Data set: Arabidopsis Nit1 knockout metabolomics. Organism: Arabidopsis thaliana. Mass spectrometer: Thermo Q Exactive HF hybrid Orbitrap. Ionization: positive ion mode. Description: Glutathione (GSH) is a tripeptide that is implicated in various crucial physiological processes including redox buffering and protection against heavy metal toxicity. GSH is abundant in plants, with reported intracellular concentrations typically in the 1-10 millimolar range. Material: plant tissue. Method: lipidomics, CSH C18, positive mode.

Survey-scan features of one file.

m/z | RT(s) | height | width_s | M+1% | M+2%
151.076 | 345 | 2.2e6 | 4 | 10 | -
850.639 | 345 | 2.0e6 | 5 | 58 | 19
887.568 | 345 | 1.2e6 | 4 | 54 | 20
811.673 | 345 | 1.2e6 | 4 | - | -
547.346 | 345 | 1.1e6 | 3 | 42 | -
788.519 | 345 | 9.9e5 | 6 | 47 | -
209.081 | 345 | 7.3e5 | 2 | - | -
805.590 | 345 | 7.2e5 | 3 | 52 | -
350.255 | 345 | 6.8e5 | 43 | - | -
828.656 | 345 | 2.1e6 | 5 | 64 | 22
533.444 | 345 | 1.2e6 | 5 | - | -
758.571 | 345 | 1.0e6 | 3 | 53 | -
901.549 | 345 | 9.5e5 | 3 | 44 | -
515.414 | 345 | 9.3e5 | 5 | 37 | -
186.135 | 345 | 6.3e5 | 3 | - | -
532.441 | 347 | 3.3e6 | 6 | - | -
791.566 | 347 | 1.4e6 | 4 | 47 | -
760.586 | 347 | 1.1e6 | 3 | 51 | -
537.536 | 347 | 7.3e5 | 4 | 40 | -
896.675 | 347 | 6.8e5 | 4 | 79 | -
540.536 | 347 | 1.8e6 | 3 | 39 | 5
800.617 | 347 | 1.3e6 | 3 | 53 | -
834.601 | 347 | 7.8e5 | 3 | 45 | -
868.608 | 348 | 1.0e6 | 5 | 64 | 19
747.609 | 348 | 6.7e5 | 7 | 64 | -
842.592 | 348 | 3.2e6 | 6 | 56 | -
993.650 | 348 | 2.4e6 | 3 | 53 | 17
770.571 | 348 | 1.8e6 | 3 | 52 | -
864.574 | 348 | 1.0e6 | 5 | 49 | -
988.695 | 348 | 6.5e5 | 2 | 50 | -
537.396 | 348 | 5.3e5 | 6 | 35 | -
281.165 | 349 | 7.1e5 | 34 | - | -
141.001 | 349 | 4.0e6 | 88 | 9 | -
214.078 | 349 | 1.6e6 | 113 | - | -
214.102 | 349 | 1.2e6 | 18 | - | -
217.089 | 349 | 1.0e6 | 35 | - | -
219.048 | 349 | 7.8e5 | 18 | - | -
228.105 | 349 | 5.8e5 | 43 | - | -
279.153 | 349 | 5.6e5 | 5 | - | -
451.358 | 349 | 1.6e6 | 4 | 49 | 12
232.120 | 350 | 1.3e6 | 8 | - | -
156.113 | 350 | 9.6e5 | 18 | - | -
659.538 | 350 | 8.5e5 | 5 | 36 | -
551.426 | 350 | 7.6e5 | 3 | 52 | -
503.410 | 350 | 6.2e5 | 3 | 38 | -
619.546 | 350 | 5.8e5 | 9 | - | -
654.583 | 350 | 5.7e5 | 7 | 41 | -
671.440 | 350 | 5.3e5 | 5 | 51 | 33
214.080 | 351 | 1.6e6 | 10 | - | -
188.055 | 351 | 6.2e5 | 32 | - | -
789.617 | 351 | 3.7e6 | 4 | 57 | 17
573.488 | 351 | 2.6e6 | 4 | 44 | -
313.274 | 351 | 2.6e6 | 3 | 19 | -
629.455 | 351 | 2.5e6 | 4 | 41 | 13
335.258 | 351 | 2.0e6 | 3 | 21 | -
236.168 | 351 | 1.7e6 | 17 | - | -
152.129 | 351 | 1.7e6 | 3 | - | -
152.133 | 351 | 1.1e6 | 3 | - | -
152.379 | 351 | 6.7e5 | 3 | - | -
766.652 | 351 | 6.4e5 | 3 | - | -
678.604 | 351 | 6.0e5 | 3 | 48 | -
153.367 | 351 | 5.4e5 | 4 | - | -
662.573 | 352 | 1.2e6 | 3 | 46 | -
617.515 | 352 | 8.2e5 | 3 | 42 | -
247.167 | 352 | 5.8e5 | 36 | - | -
1165.009 | 352 | 1.1e6 | 3 | 90 | 49
767.632 | 352 | 5.9e5 | 4 | 66 | -
903.564 | 352 | 5.6e5 | 4 | - | -
778.591 | 353 | 3.8e6 | 3 | 56 | 15
165.861 | 353 | 1.5e6 | 4 | 12 | -
165.865 | 353 | 1.0e6 | 3 | - | -
753.550 | 353 | 7.8e5 | 4 | 75 | -
166.111 | 353 | 7.0e5 | 3 | - | -
731.493 | 353 | 5.8e5 | 3 | - | -
737.548 | 353 | 1.1e6 | 4 | 28 | -
748.593 | 353 | 8.9e5 | 3 | - | -
170.117 | 353 | 6.9e5 | 4 | - | -
1126.046 | 353 | 5.3e5 | 2 | 79 | -
792.607 | 353 | 5.2e5 | 3 | - | -
607.392 | 354 | 6.8e5 | 4 | 44 | -
723.510 | 354 | 5.9e5 | 3 | 53 | -
753.571 | 354 | 5.8e5 | 4 | - | -
574.518 | 355 | 4.0e6 | 4 | 44 | -
707.493 | 355 | 3.5e6 | 4 | - | -
736.544 | 355 | 1.9e6 | 4 | - | -
800.618 | 355 | 1.3e6 | 3 | 51 | -
800.656 | 355 | 1.1e6 | 7 | 58 | -
701.411 | 355 | 7.4e5 | 3 | 48 | -
722.532 | 355 | 7.2e5 | 4 | - | -
812.581 | 355 | 7.1e5 | 4 | 69 | -
887.567 | 355 | 1.4e6 | 4 | 52 | 23
406.794 | 355 | 1.0e6 | 6 | 39 | -
856.608 | 355 | 8.7e5 | 5 | 48 | -
805.612 | 355 | 7.5e5 | 6 | 74 | 26
848.506 | 355 | 6.9e5 | 4 | 60 | -
680.597 | 356 | 5.3e5 | 3 | - | -
209.081 | 357 | 7.5e5 | 6 | - | -
313.274 | 357 | 3.5e6 | 4 | 23 | -
339.290 | 357 | 2.7e6 | 3 | 22 | -
577.520 | 357 | 2.7e6 | 4 | 41 | 12
